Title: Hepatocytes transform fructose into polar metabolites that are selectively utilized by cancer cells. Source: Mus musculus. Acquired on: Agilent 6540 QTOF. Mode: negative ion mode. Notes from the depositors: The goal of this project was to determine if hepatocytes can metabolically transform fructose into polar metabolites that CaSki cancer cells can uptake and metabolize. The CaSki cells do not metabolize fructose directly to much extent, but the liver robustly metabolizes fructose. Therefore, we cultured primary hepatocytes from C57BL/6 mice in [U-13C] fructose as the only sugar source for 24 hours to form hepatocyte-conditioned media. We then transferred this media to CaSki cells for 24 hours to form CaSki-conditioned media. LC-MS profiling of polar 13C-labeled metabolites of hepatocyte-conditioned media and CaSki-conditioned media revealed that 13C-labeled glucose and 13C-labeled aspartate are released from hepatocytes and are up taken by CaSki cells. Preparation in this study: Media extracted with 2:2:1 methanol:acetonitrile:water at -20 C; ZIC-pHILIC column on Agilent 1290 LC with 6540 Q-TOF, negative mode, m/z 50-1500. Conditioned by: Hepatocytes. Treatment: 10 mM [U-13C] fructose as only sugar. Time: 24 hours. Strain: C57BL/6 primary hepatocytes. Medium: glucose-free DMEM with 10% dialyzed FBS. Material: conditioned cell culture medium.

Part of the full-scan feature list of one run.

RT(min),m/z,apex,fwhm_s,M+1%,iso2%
0.93,123.060,2.3e3,8,-,-
1.00,287.146,2.9e3,7,-,-
1.01,273.131,2.3e4,6,26,-
1.01,272.124,2.5e3,11,-,-
1.03,259.115,2.2e3,7,-,-
1.05,489.283,3.2e3,5,-,-
1.06,339.205,8.5e3,10,-,-
1.06,481.336,8.0e3,5,38,-
1.06,885.559,7.9e3,6,53,-
1.06,664.316,4.9e3,7,48,21
1.06,692.346,4.0e3,6,39,-
1.06,653.311,2.2e3,5,-,-
1.06,608.254,2.1e3,4,-,-
1.08,298.946,1.2e5,5,5,4
1.08,265.151,1.3e4,9,17,-
1.08,325.188,1.2e4,11,24,-
1.08,311.172,1.1e4,11,-,-
1.08,303.235,3.9e3,6,29,-
1.08,435.961,3.8e3,8,-,-
1.08,888.571,2.4e3,5,71,41
1.08,339.328,2.1e3,9,-,-
1.08,367.362,2.0e3,11,-,-
1.08,353.205,2.0e3,7,-,-
1.10,447.138,5.4e3,7,29,-
1.10,327.235,5.2e3,6,-,-
1.10,297.157,4.2e3,10,24,-
1.11,255.236,2.8e5,9,17,2
1.11,281.252,1.4e4,8,22,-
1.11,227.204,1.1e4,9,23,-
1.11,482.181,5.0e3,7,-,-
1.11,279.236,4.6e3,8,-,-
1.11,253.221,4.5e3,11,-,-
1.11,241.220,3.4e3,10,-,-
1.11,277.147,3.4e3,7,-,-
1.11,112.987,2.1e3,46,-,-
1.13,293.179,2.5e5,6,18,3
1.13,377.162,8.3e3,5,24,-
1.13,61.989,6.7e3,21,-,-
1.13,309.175,6.1e3,7,23,-
1.13,199.173,5.1e3,6,-,-
1.13,311.298,3.3e3,10,-,-
1.13,209.087,3.0e3,7,-,-
1.13,347.112,3.0e3,9,-,-
1.13,320.106,2.7e3,11,46,-
1.13,483.181,2.6e3,7,-,-
1.13,312.176,2.4e3,10,-,-
1.13,353.052,2.2e3,6,-,-
1.13,340.208,2.2e3,13,-,-
1.15,283.268,1.5e5,11,20,3
1.15,697.298,1.8e4,5,42,13
1.15,60.993,1.6e4,9,-,-
1.15,712.299,1.0e4,6,40,15
1.15,740.331,9.4e3,6,51,19
1.15,684.268,5.0e3,6,37,23
1.15,498.175,3.5e3,8,36,-
1.15,229.056,2.5e3,17,-,-
1.15,655.427,2.2e3,6,-,-
1.15,656.237,2.2e3,5,-,-
1.15,291.000,2.1e3,8,-,-
1.16,365.124,7.5e3,5,-,-
1.16,171.141,4.4e3,6,-,-
1.16,215.042,3.9e3,5,-,-
1.16,768.366,3.5e3,6,71,-
1.16,896.608,2.8e3,8,-,-
1.16,269.248,2.4e3,9,-,-
1.16,646.620,2.1e3,9,44,-
1.18,157.126,3.8e4,5,10,-
1.18,820.579,9.0e3,9,53,26
1.18,870.593,6.0e3,8,62,-
1.18,299.261,5.4e3,8,22,-
1.18,846.596,4.4e3,8,-,-
1.18,872.609,3.3e3,4,-,-
1.18,868.577,3.3e3,8,72,-
1.18,249.978,3.2e3,51,-,-
1.18,894.594,3.1e3,11,-,-
1.18,866.563,2.7e3,10,66,-
1.18,844.575,2.6e3,7,-,-
1.18,230.996,2.4e3,6,-,-
1.20,225.084,6.4e3,6,-,-
1.20,848.612,5.2e3,9,55,-
1.20,201.025,4.8e3,7,-,-
1.20,842.564,3.9e3,7,51,-
1.20,818.563,3.2e3,8,-,-
1.21,333.095,1.6e5,5,20,6
1.21,192.051,3.8e4,5,14,-
1.21,280.268,3.1e4,8,-,-
1.21,243.995,1.5e4,6,-,-
1.21,289.105,1.4e4,6,20,-
1.21,417.077,1.3e4,6,23,10
1.21,395.069,5.8e3,5,22,-
1.21,278.252,5.1e3,9,-,-
1.21,667.196,4.3e3,8,47,23
1.21,355.072,3.9e3,7,-,-
1.21,355.168,3.9e3,9,-,-
1.21,794.564,2.1e3,11,-,-
1.23,205.162,1.4e4,9,19,-
1.23,641.217,4.2e3,10,52,-
1.23,218.984,4.0e3,8,-,-
1.23,461.041,3.7e3,7,-,-
1.23,254.252,2.1e3,7,-,-
